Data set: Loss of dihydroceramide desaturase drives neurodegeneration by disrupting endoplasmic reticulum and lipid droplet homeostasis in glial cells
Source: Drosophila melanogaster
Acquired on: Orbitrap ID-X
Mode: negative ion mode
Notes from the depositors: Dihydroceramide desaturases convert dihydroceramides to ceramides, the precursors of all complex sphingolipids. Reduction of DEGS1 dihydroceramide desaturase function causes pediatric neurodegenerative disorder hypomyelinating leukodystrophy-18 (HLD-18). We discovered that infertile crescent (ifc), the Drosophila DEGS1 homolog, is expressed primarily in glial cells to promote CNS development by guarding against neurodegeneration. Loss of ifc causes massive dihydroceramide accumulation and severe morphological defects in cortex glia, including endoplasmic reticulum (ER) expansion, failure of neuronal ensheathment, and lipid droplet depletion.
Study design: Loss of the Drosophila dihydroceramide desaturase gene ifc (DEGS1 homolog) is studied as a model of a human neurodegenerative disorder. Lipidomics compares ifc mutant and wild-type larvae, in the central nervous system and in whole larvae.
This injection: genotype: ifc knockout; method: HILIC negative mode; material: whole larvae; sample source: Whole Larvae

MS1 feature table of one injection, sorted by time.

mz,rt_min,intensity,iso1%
116.025,8.28,1.8e4,-
366.984,8.28,1.3e4,-
96.960,8.29,5.1e4,-
90.971,8.30,3.9e4,-
135.045,8.30,3.2e4,-
112.986,8.30,2.2e4,-
95.006,8.31,4.0e4,-
74.025,8.31,3.8e4,-
86.975,8.31,2.5e4,-
101.024,8.31,1.9e4,-
74.994,8.31,1.6e4,-
388.953,8.31,1.4e4,13
191.026,8.32,4.5e4,6
103.040,8.32,3.8e4,7
191.028,8.32,1.9e4,15
87.009,8.32,9.0e4,-
96.960,8.32,4.2e4,-
78.959,8.32,1.8e4,-
157.014,8.33,4.9e4,-
141.021,8.34,4.7e4,-
89.024,8.35,6.6e4,-
91.030,8.37,4.2e4,-
90.010,8.37,3.9e4,-
98.025,8.37,3.0e4,-
86.975,8.40,3.6e4,-
94.981,8.41,2.1e5,-
98.025,8.41,2.9e4,-
178.051,8.42,1.0e5,-
114.056,8.42,8.3e4,-
157.052,8.42,1.7e4,-
112.986,8.43,1.8e4,-
744.087,8.43,1.6e4,24
82.030,8.44,1.7e4,-
128.035,8.45,1.1e5,-
87.009,8.45,2.4e4,-
92.026,8.45,1.7e4,-
98.025,8.48,2.7e4,-
94.981,8.49,2.0e5,-
93.001,8.50,3.0e4,-
98.025,8.50,2.8e4,6
121.041,8.52,2.0e4,-
157.052,8.52,1.7e4,-
94.981,8.53,1.9e5,-
96.960,8.53,3.9e4,-
78.959,8.53,2.0e4,-
350.920,8.54,4.4e4,-
214.937,8.54,2.4e4,-
178.051,8.58,9.6e4,-
92.025,8.58,1.4e4,-
112.052,8.59,4.5e4,-
119.025,8.59,3.1e4,-
87.009,8.59,1.6e4,-
123.902,8.60,1.7e4,-
94.981,8.63,2.0e5,-
112.052,8.63,4.6e4,-
113.036,8.63,2.1e4,-
92.025,8.63,1.7e4,-
130.041,8.63,1.2e4,-
100.986,8.64,1.6e4,-
114.056,8.65,6.5e4,-
141.021,8.66,3.9e4,-
178.051,8.67,9.9e4,-
101.024,8.67,1.5e4,-
94.981,8.68,1.9e5,-
98.025,8.68,2.7e4,-
157.052,8.69,1.6e4,-
123.902,8.70,1.9e4,-
78.959,8.70,1.4e4,-
178.051,8.71,9.9e4,-
196.939,8.71,4.2e4,-
119.025,8.71,3.1e4,-
92.025,8.73,1.4e4,-
78.959,8.73,1.3e4,-
88.041,8.75,9.6e4,-
178.051,8.75,9.3e4,-
94.981,8.77,1.8e5,-
129.019,8.77,9.5e4,-
86.975,8.79,2.5e4,-
74.025,8.79,1.9e4,-
94.981,8.80,1.8e5,-
173.009,8.81,9.8e4,-
157.052,8.81,1.7e4,-
129.019,8.82,1.1e5,5
85.030,8.85,3.0e4,5
112.052,8.86,3.9e4,-
88.041,8.87,8.7e4,-
91.022,8.92,9.0e4,-
119.025,8.92,2.7e4,-
103.040,8.92,2.6e4,-
96.960,8.93,3.5e4,-
74.025,8.96,2.8e4,-
90.010,8.97,3.1e4,-
119.025,8.97,2.6e4,-
103.040,8.97,2.6e4,-
123.902,8.97,1.5e4,-
92.025,8.97,1.5e4,-
96.960,8.99,4.2e4,-
94.981,9.01,1.9e5,-
178.051,9.01,9.9e4,-
462.067,9.01,6.6e4,12
119.025,9.01,3.2e4,-
74.025,9.01,2.9e4,-
230.530,9.02,6.5e4,3
157.052,9.04,1.8e4,-
101.024,9.04,1.8e4,-
88.041,9.06,1.0e5,4
141.021,9.06,4.6e4,-
91.030,9.06,4.1e4,-
82.030,9.06,1.8e4,-
87.009,9.06,1.4e4,-
94.981,9.07,2.0e5,-
96.960,9.07,3.1e4,-
145.098,9.07,1.8e4,7
92.025,9.07,1.6e4,-
178.051,9.08,9.8e4,-
112.052,9.09,4.7e4,-
141.021,9.09,4.5e4,-
100.986,9.09,1.6e4,-
113.036,9.12,2.1e4,-
100.986,9.12,1.7e4,-
178.051,9.13,9.6e4,-
112.052,9.14,4.7e4,-
94.981,9.15,1.9e5,-
157.052,9.15,1.8e4,-
134.048,9.15,1.5e4,-
114.056,9.16,6.3e4,-
135.945,9.18,3.1e4,-
135.045,9.18,2.9e4,-
178.051,9.23,9.4e4,-
111.009,9.25,1.6e4,-
112.052,9.26,4.4e4,-
157.052,9.27,1.8e4,-
86.975,9.29,1.8e4,-
82.030,9.29,1.7e4,-
91.022,9.30,9.8e4,-
93.001,9.30,2.7e4,-
234.924,9.32,1.3e4,-
87.009,9.34,1.3e4,-
91.030,9.35,3.8e4,-
96.960,9.35,3.4e4,-
101.024,9.35,1.7e4,-
178.051,9.36,9.7e4,5
103.040,9.36,2.8e4,-
92.025,9.36,1.7e4,-
114.056,9.37,6.8e4,-
121.041,9.37,2.0e4,-
86.975,9.37,1.6e4,-
91.022,9.38,1.0e5,-
341.108,9.40,1.4e4,-
141.021,9.41,4.6e4,-
116.929,9.41,1.6e4,-
88.040,9.42,8.9e4,-
112.052,9.43,4.3e4,-
119.025,9.43,3.1e4,-
130.041,9.44,1.2e4,-
91.030,9.45,4.0e4,-
90.010,9.45,3.5e4,-
103.040,9.45,2.8e4,-
116.035,9.47,1.5e4,-
92.025,9.48,1.6e4,5
94.981,9.49,1.9e5,-
178.051,9.49,9.9e4,-
100.986,9.49,1.7e4,-
90.010,9.53,3.5e4,-
103.040,9.53,3.0e4,-
157.052,9.53,1.8e4,-
86.975,9.53,1.4e4,-
93.001,9.57,2.9e4,-
82.030,9.57,1.9e4,-
100.986,9.59,1.8e4,-
135.045,9.60,3.0e4,-
94.981,9.61,1.9e5,-
119.025,9.61,3.0e4,-
91.030,9.62,3.9e4,-
121.041,9.62,1.9e4,-
100.986,9.62,1.7e4,-
128.035,9.63,1.1e5,-
178.051,9.66,9.6e4,-
82.030,9.67,1.8e4,-
92.025,9.68,1.7e4,-
74.025,9.69,2.7e4,-
113.036,9.71,2.3e4,-
82.030,9.72,1.8e4,-
88.040,9.76,9.5e4,-
114.056,9.76,6.2e4,-
83.025,9.76,4.0e4,-
90.010,9.76,3.5e4,-
74.025,9.78,2.6e4,-
133.014,9.78,1.3e4,-
103.040,9.80,2.9e4,-
113.036,9.81,2.3e4,-
123.902,9.81,2.0e4,-
159.031,9.82,1.8e4,-
100.986,9.82,1.7e4,-
86.975,9.82,1.4e4,-
94.981,9.85,1.9e5,-
141.021,9.87,4.3e4,-
131.083,9.87,2.0e4,-
128.035,9.88,1.0e5,-
91.030,9.88,3.9e4,-
88.040,9.89,9.7e4,-
87.009,9.90,1.4e4,-
128.035,9.91,1.1e5,-
103.040,9.91,3.1e4,-
116.025,9.91,1.6e4,-
86.975,9.91,1.3e4,-
100.986,9.93,1.8e4,-
90.010,9.94,3.3e4,-
114.056,9.95,5.6e4,-
74.025,9.96,2.9e4,-
96.960,9.97,2.6e4,-
113.036,9.97,2.2e4,-
82.030,9.98,1.9e4,-
97.041,9.99,4.1e4,-
135.045,10.02,3.0e4,-
147.030,10.06,8.1e4,-
141.021,10.06,6.7e4,-
154.062,10.06,4.4e4,-
145.062,10.06,4.1e4,-
146.046,10.06,3.6e4,-
161.046,10.06,3.5e4,-
129.019,10.06,2.1e4,-
86.975,10.06,1.8e4,-
179.057,10.06,1.6e4,-
175.025,10.06,1.4e4,-
173.009,10.06,1.4e4,-
115.004,10.06,1.3e4,-
194.082,10.06,1.3e4,-
114.056,10.08,6.9e4,-
103.040,10.08,2.8e4,-
128.035,10.11,1.6e5,-
178.051,10.11,1.5e5,-
88.040,10.11,1.4e5,4
96.970,10.11,1.3e5,-
130.087,10.11,8.7e4,-
147.030,10.11,8.5e4,-
260.033,10.11,6.6e4,-
97.041,10.11,6.3e4,4
112.052,10.11,6.0e4,-
83.025,10.11,5.9e4,-
90.010,10.11,5.3e4,-
180.067,10.11,5.0e4,-
196.939,10.11,4.9e4,-
74.025,10.11,4.8e4,-
119.025,10.11,4.8e4,-
78.959,10.11,4.7e4,-
91.030,10.11,4.5e4,-
103.040,10.11,4.1e4,-
123.902,10.11,4.0e4,-
135.945,10.11,3.6e4,-
116.072,10.11,3.6e4,11
135.045,10.11,3.5e4,-
100.986,10.11,3.3e4,-
157.052,10.11,3.1e4,9
132.020,10.11,2.8e4,-
113.036,10.11,2.7e4,-
82.030,10.11,2.5e4,-
111.009,10.11,2.5e4,7
112.986,10.11,2.5e4,-
117.019,10.11,2.4e4,-
101.024,10.11,2.4e4,-
115.004,10.11,2.3e4,-
118.051,10.11,2.2e4,-
145.062,10.11,2.2e4,-
140.012,10.11,2.0e4,-
166.054,10.11,1.9e4,4
130.041,10.11,1.9e4,-
76.970,10.11,1.7e4,-
173.489,10.11,1.6e4,-
401.130,10.11,1.6e4,-
114.020,10.11,1.5e4,-
214.049,10.11,1.5e4,-
107.025,10.11,1.4e4,-
111.020,10.11,1.3e4,-
217.016,10.11,1.3e4,-
125.899,10.11,1.3e4,-
171.006,10.11,1.2e4,-
114.056,10.12,9.9e4,-
159.114,10.12,1.4e4,-
121.041,10.15,2.0e4,-
135.945,10.16,2.7e4,-
103.040,10.19,2.7e4,-
113.036,10.23,2.1e4,7
141.021,10.24,5.0e4,-
91.030,10.24,4.1e4,-
121.041,10.24,2.1e4,-
74.025,10.25,3.0e4,-
82.030,10.26,1.9e4,-
86.975,10.27,1.6e4,-
147.030,10.34,5.1e4,4
91.030,10.34,3.8e4,-
260.033,10.34,3.3e4,9
180.067,10.34,3.0e4,3
78.959,10.34,2.7e4,-
259.023,10.34,1.7e4,-
145.062,10.34,1.3e4,-
217.016,10.34,1.2e4,-
115.004,10.34,1.2e4,-
94.981,10.34,1.9e5,-
114.056,10.34,7.1e4,-
96.970,10.34,6.5e4,-
90.010,10.34,4.3e4,-
74.025,10.34,3.5e4,-
135.045,10.34,3.1e4,-
100.986,10.34,2.6e4,-
116.025,10.34,1.5e4,-
91.022,10.39,1.0e5,-
82.030,10.39,2.0e4,6
103.040,10.40,3.0e4,-
113.036,10.42,2.2e4,-
91.030,10.43,3.6e4,-
114.056,10.44,5.7e4,-
159.031,10.44,2.0e4,-
74.025,10.47,3.0e4,-
103.040,10.48,3.1e4,-
100.986,10.48,1.7e4,-
94.981,10.49,2.0e5,-
90.010,10.49,3.3e4,-
82.030,10.49,2.1e4,-
91.030,10.50,3.9e4,-
116.035,10.50,1.8e4,5
94.981,10.51,1.9e5,-
74.025,10.51,2.9e4,-
145.098,10.52,1.6e5,-
113.036,10.56,2.3e4,-
172.063,10.56,1.5e4,-
103.040,10.57,2.9e4,-
134.047,10.57,2.5e4,-
121.041,10.58,2.0e4,-
97.041,10.62,5.3e4,-
114.056,10.62,5.2e4,-
133.014,10.63,3.1e4,-
136.052,10.65,1.3e4,-
103.040,10.67,2.9e4,-
128.035,10.69,9.6e4,-
90.010,10.69,3.2e4,-
173.104,10.69,2.9e4,-
100.986,10.69,1.8e4,-
103.040,10.70,3.1e4,-
113.036,10.70,2.4e4,-
82.030,10.71,2.0e4,-
94.981,10.72,2.0e5,-
131.083,10.72,9.8e4,-
112.052,10.72,4.5e4,-
92.025,10.72,1.8e4,6
116.025,10.72,1.4e4,-
135.045,10.76,3.1e4,-
74.025,10.76,2.3e4,-
121.041,10.76,1.9e4,-
111.020,10.76,1.3e4,-
103.040,10.77,2.9e4,-
157.052,10.80,1.8e4,-
369.197,10.81,1.3e4,-
99.020,10.82,5.7e4,-
112.052,10.82,4.4e4,-
97.041,10.82,4.1e4,-
695.441,10.85,1.4e4,35
132.086,10.86,4.6e4,3
119.025,10.86,3.3e4,-
195.086,10.86,2.9e4,6
347.215,10.86,1.7e4,-
156.078,10.88,6.9e4,6
521.329,10.88,4.0e4,16
178.060,10.88,2.7e4,6
174.101,10.88,2.6e4,7
94.981,10.89,1.8e5,-
113.036,10.89,2.2e4,-
134.047,10.89,2.1e4,-
695.442,10.89,1.5e4,23
97.041,10.93,3.9e4,-
98.025,10.94,2.6e4,-
82.030,10.94,1.8e4,-
369.198,10.95,1.3e4,16
157.052,10.96,1.8e4,-
112.986,10.96,1.6e4,-
94.981,10.97,1.6e5,-
100.986,10.97,1.4e4,-
112.052,10.98,4.1e4,-
112.052,11.02,3.8e4,-
98.025,11.02,2.5e4,-
133.014,11.03,1.3e5,3
341.108,11.03,1.3e5,8
191.020,11.03,8.5e4,6
96.970,11.03,3.6e4,-
147.030,11.03,2.9e4,-
180.067,11.03,1.5e4,-
260.033,11.03,1.4e4,-
78.959,11.03,1.2e4,-
135.045,11.05,2.9e4,-
94.981,11.08,1.9e5,-
128.035,11.08,1.2e5,-
178.051,11.08,9.9e4,-
114.056,11.08,5.7e4,-
133.014,11.08,4.8e4,-
83.025,11.08,4.7e4,-
91.030,11.08,4.2e4,-
119.025,11.08,3.7e4,-
74.025,11.08,3.6e4,-
90.010,11.08,3.6e4,-
113.036,11.08,2.5e4,-
